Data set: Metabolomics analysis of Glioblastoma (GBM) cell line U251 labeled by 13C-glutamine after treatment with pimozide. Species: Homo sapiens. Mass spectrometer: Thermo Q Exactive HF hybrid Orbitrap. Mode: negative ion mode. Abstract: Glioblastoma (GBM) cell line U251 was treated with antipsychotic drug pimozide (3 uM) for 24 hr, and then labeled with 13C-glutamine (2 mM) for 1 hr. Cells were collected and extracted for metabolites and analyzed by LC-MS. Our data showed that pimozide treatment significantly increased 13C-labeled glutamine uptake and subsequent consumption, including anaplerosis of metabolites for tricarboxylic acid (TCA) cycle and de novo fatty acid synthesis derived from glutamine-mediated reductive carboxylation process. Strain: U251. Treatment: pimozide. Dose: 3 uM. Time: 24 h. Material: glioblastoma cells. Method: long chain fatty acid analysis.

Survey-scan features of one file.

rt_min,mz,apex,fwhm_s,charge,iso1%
19.78,750.548,4.5e5,5,-,-
19.89,776.563,3.0e5,9,1,52
19.95,409.406,1.1e5,5,1,30
20.17,720.358,4.6e5,2,1,35
20.18,706.342,3.3e5,2,1,33
20.18,395.390,2.5e5,3,-,-
20.29,610.544,1.1e5,2,1,42
20.34,473.283,2.4e5,3,1,29
20.34,791.488,1.0e5,3,1,47
20.34,765.474,9.5e4,3,1,44
20.34,215.093,1.4e5,4,1,13
20.35,752.563,2.9e5,2,1,47
20.35,186.114,1.2e5,3,-,-
20.35,776.564,1.1e5,2,1,50
20.35,794.574,1.0e5,2,1,51
20.35,750.548,9.4e4,2,1,47
20.35,293.177,9.0e4,3,-,-
20.35,686.273,4.1e5,2,1,32
20.35,713.292,3.9e5,2,1,32
20.35,744.557,3.1e5,2,1,46
20.35,710.317,2.5e5,3,1,34
20.35,696.302,2.2e5,2,1,32
20.35,255.233,1.8e5,38,1,19
20.35,283.265,1.6e5,3,1,19
20.35,277.181,1.2e5,3,1,18
20.35,325.185,9.8e4,2,1,20
20.36,741.472,1.1e5,3,1,43
20.36,196.026,3.0e5,4,1,8
20.37,273.017,1.8e5,79,-,-
20.37,308.999,1.7e5,80,-,-
20.37,305.024,1.2e5,79,-,-
20.37,223.020,1.0e5,79,-,-
20.37,255.027,9.7e4,75,-,-
20.37,259.001,2.4e5,79,1,7
20.37,241.011,2.0e5,79,-,-
20.37,351.009,8.9e4,80,-,-
20.38,209.005,1.6e5,79,-,-
20.38,323.014,1.7e5,79,1,10
20.38,276.992,1.5e5,79,-,-
20.38,405.019,1.1e5,80,-,-
